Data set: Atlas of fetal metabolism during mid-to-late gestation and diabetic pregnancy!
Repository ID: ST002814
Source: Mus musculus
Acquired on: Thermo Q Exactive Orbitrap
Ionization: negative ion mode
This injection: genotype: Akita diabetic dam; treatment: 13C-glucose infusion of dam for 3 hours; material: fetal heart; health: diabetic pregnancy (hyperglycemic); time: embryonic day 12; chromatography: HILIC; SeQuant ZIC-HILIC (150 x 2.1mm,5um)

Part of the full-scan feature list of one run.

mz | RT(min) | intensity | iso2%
521.056 | 9.70 | 7.3e4 | -
541.032 | 9.70 | 6.6e4 | -
231.086 | 9.70 | 4.7e4 | -
177.041 | 9.70 | 3.5e4 | -
473.062 | 9.70 | 3.3e4 | -
263.474 | 9.70 | 3.2e4 | -
287.023 | 9.70 | 2.9e4 | -
400.039 | 9.70 | 2.9e4 | -
194.905 | 9.70 | 2.4e4 | -
511.005 | 9.70 | 1.8e4 | -
400.945 | 9.70 | 1.7e4 | -
210.003 | 9.70 | 1.5e4 | -
400.961 | 9.70 | 1.4e4 | -
143.914 | 9.70 | 1.3e4 | -
160.960 | 9.76 | 1.8e5 | -
505.986 | 9.76 | 1.6e5 | -
356.998 | 9.76 | 1.3e5 | 16
317.097 | 9.76 | 1.1e5 | -
154.997 | 9.76 | 8.9e4 | -
220.982 | 9.76 | 7.8e4 | -
212.953 | 9.76 | 7.5e4 | -
378.979 | 9.76 | 6.2e4 | -
470.108 | 9.76 | 6.2e4 | -
162.967 | 9.76 | 5.5e4 | -
336.998 | 9.76 | 4.2e4 | -
527.953 | 9.76 | 4.0e4 | -
547.052 | 9.76 | 3.6e4 | -
236.947 | 9.76 | 3.3e4 | -
524.066 | 9.76 | 3.2e4 | -
363.018 | 9.76 | 3.1e4 | -
393.107 | 9.76 | 2.7e4 | -
259.007 | 9.76 | 2.6e4 | -
543.038 | 9.76 | 2.5e4 | -
197.008 | 9.76 | 2.5e4 | -
220.969 | 9.76 | 2.4e4 | -
492.090 | 9.76 | 2.3e4 | -
360.008 | 9.76 | 2.3e4 | -
563.014 | 9.76 | 2.2e4 | -
224.995 | 9.76 | 2.1e4 | -
373.098 | 9.76 | 2.1e4 | -
215.963 | 9.76 | 2.0e4 | -
176.934 | 9.76 | 1.8e4 | -
267.045 | 9.76 | 1.8e4 | -
284.013 | 9.76 | 1.8e4 | -
200.002 | 9.76 | 1.6e4 | -
302.985 | 9.76 | 1.4e4 | -
129.037 | 9.76 | 1.0e4 | -
225.014 | 9.82 | 4.2e4 | -
179.008 | 9.82 | 3.8e4 | -
155.008 | 9.82 | 3.7e4 | -
235.023 | 9.82 | 3.2e4 | -
136.014 | 9.82 | 3.1e4 | -
165.029 | 9.82 | 2.1e4 | -
249.014 | 9.82 | 1.7e4 | -
385.000 | 9.82 | 1.7e4 | -
476.128 | 9.82 | 1.5e4 | -
223.023 | 9.88 | 1.2e5 | -
208.024 | 9.88 | 9.6e4 | -
274.140 | 9.88 | 7.6e4 | -
241.058 | 9.88 | 6.5e4 | -
349.052 | 9.88 | 5.9e4 | -
215.055 | 9.88 | 5.7e4 | -
149.007 | 9.88 | 4.1e4 | -
302.146 | 9.88 | 3.2e4 | -
174.945 | 9.88 | 2.9e4 | -
164.034 | 9.88 | 2.0e4 | -
406.090 | 9.88 | 1.8e4 | -
139.005 | 9.88 | 1.7e4 | -
330.038 | 9.88 | 9.7e3 | -
172.956 | 9.94 | 1.3e5 | -
296.007 | 9.94 | 9.0e4 | -
118.997 | 9.94 | 8.7e4 | -
250.035 | 9.94 | 7.6e4 | -
308.056 | 9.94 | 4.8e4 | -
224.019 | 9.94 | 4.2e4 | -
222.998 | 9.94 | 2.8e4 | -
401.058 | 9.94 | 2.8e4 | -
192.918 | 9.94 | 2.1e4 | -
206.008 | 9.94 | 1.5e4 | -
180.956 | 9.94 | 1.4e4 | -
237.039 | 9.94 | 1.3e4 | -
243.086 | 9.94 | 1.1e4 | -
146.044 | 9.99 | 2.0e5 | -
122.966 | 9.99 | 1.5e5 | -
206.045 | 9.99 | 9.8e4 | -
285.072 | 9.99 | 9.3e4 | -
156.941 | 9.99 | 8.7e4 | -
184.966 | 9.99 | 8.6e4 | -
188.938 | 9.99 | 8.4e4 | -
326.979 | 9.99 | 7.2e4 | -
325.064 | 9.99 | 6.6e4 | -
118.950 | 9.99 | 6.0e4 | -
158.942 | 9.99 | 5.8e4 | -
140.976 | 9.99 | 5.3e4 | -
222.914 | 9.99 | 4.9e4 | -
154.973 | 9.99 | 4.1e4 | -
228.931 | 9.99 | 4.0e4 | -
224.914 | 9.99 | 3.8e4 | -
204.912 | 9.99 | 3.6e4 | -
140.964 | 9.99 | 3.5e4 | -
151.037 | 9.99 | 3.3e4 | -
206.948 | 9.99 | 3.3e4 | -
290.028 | 9.99 | 2.8e4 | -
138.940 | 9.99 | 2.7e4 | -
312.009 | 9.99 | 2.6e4 | -
286.012 | 9.99 | 2.4e4 | -
152.925 | 9.99 | 2.3e4 | -
142.979 | 9.99 | 2.3e4 | -
272.018 | 9.99 | 2.2e4 | -
235.952 | 9.99 | 2.0e4 | -
180.951 | 9.99 | 1.8e4 | -
215.046 | 9.99 | 1.8e4 | -
216.927 | 9.99 | 1.8e4 | -
250.946 | 9.99 | 1.7e4 | -
194.945 | 9.99 | 1.6e4 | -
187.023 | 9.99 | 1.4e4 | -
174.039 | 9.99 | 1.3e4 | -
307.994 | 9.99 | 1.3e4 | -
331.070 | 9.99 | 1.1e4 | -
136.948 | 9.99 | 1.1e4 | -
338.065 | 10.05 | 2.4e5 | -
190.034 | 10.05 | 1.6e5 | -
182.008 | 10.05 | 1.4e5 | -
168.979 | 10.05 | 4.1e4 | -
154.013 | 10.05 | 2.3e4 | -
185.026 | 10.05 | 1.3e4 | -
245.065 | 10.05 | 1.2e4 | -
172.024 | 10.05 | 1.0e4 | -
271.056 | 10.11 | 1.7e5 | -
236.022 | 10.11 | 1.5e5 | -
217.070 | 10.11 | 9.2e4 | -
251.055 | 10.11 | 4.6e4 | -
677.088 | 10.11 | 4.5e4 | -
671.074 | 10.11 | 3.7e4 | -
753.079 | 10.11 | 3.4e4 | -
144.028 | 10.11 | 2.9e4 | -
844.211 | 10.11 | 2.8e4 | -
211.995 | 10.11 | 2.5e4 | -
205.013 | 10.11 | 1.7e4 | -
89.041 | 10.11 | 1.7e4 | -
402.009 | 10.11 | 1.5e4 | -
247.081 | 10.11 | 1.3e4 | -
111.043 | 10.11 | 1.1e4 | -
165.039 | 10.17 | 2.4e5 | -
655.106 | 10.17 | 1.8e5 | -
731.097 | 10.17 | 8.4e4 | -
649.093 | 10.17 | 8.4e4 | -
667.061 | 10.17 | 7.2e4 | 64
822.229 | 10.17 | 6.4e4 | -
313.003 | 10.17 | 4.4e4 | -
70.348 | 10.17 | 4.1e4 | -
156.003 | 10.17 | 4.1e4 | -
184.951 | 10.17 | 4.1e4 | -
99.988 | 10.17 | 2.0e4 | -
198.014 | 10.17 | 1.6e4 | -
70.347 | 10.17 | 1.3e4 | -
123.023 | 10.17 | 1.1e4 | -
306.065 | 10.23 | 9.3e4 | -
287.952 | 10.23 | 4.9e4 | -
611.193 | 10.23 | 4.8e4 | -
745.101 | 10.23 | 4.3e4 | -
611.183 | 10.23 | 3.9e4 | -
366.925 | 10.23 | 3.4e4 | -
293.533 | 10.23 | 3.0e4 | -
88.993 | 10.23 | 2.5e4 | -
289.948 | 10.23 | 2.0e4 | -
139.038 | 10.23 | 1.8e4 | -
112.014 | 10.23 | 1.8e4 | -
318.093 | 10.23 | 1.7e4 | -
231.005 | 10.23 | 1.4e4 | -
167.052 | 10.23 | 1.3e4 | -
137.034 | 10.23 | 1.3e4 | -
671.116 | 10.23 | 1.1e4 | -
190.143 | 10.23 | 9.9e3 | -
210.971 | 10.28 | 2.6e5 | -
588.072 | 10.28 | 1.8e5 | 12
714.241 | 10.28 | 1.6e5 | -
288.948 | 10.28 | 1.6e5 | -
300.074 | 10.28 | 9.3e4 | -
88.989 | 10.28 | 7.7e4 | -
270.938 | 10.28 | 7.2e4 | -
209.974 | 10.28 | 6.3e4 | -
88.989 | 10.28 | 5.0e4 | -
262.952 | 10.28 | 4.8e4 | -
128.979 | 10.28 | 3.9e4 | -
132.993 | 10.28 | 3.8e4 | -
275.087 | 10.28 | 3.7e4 | -
88.997 | 10.28 | 3.5e4 | -
320.060 | 10.28 | 3.3e4 | -
208.945 | 10.28 | 3.3e4 | -
254.980 | 10.28 | 3.0e4 | -
230.911 | 10.28 | 2.7e4 | -
88.990 | 10.28 | 2.7e4 | -
278.030 | 10.28 | 2.6e4 | -
126.942 | 10.28 | 1.8e4 | -
269.941 | 10.28 | 1.8e4 | -
154.024 | 10.28 | 1.7e4 | -
682.108 | 10.28 | 1.6e4 | -
150.987 | 10.28 | 1.5e4 | -
327.118 | 10.28 | 1.5e4 | -
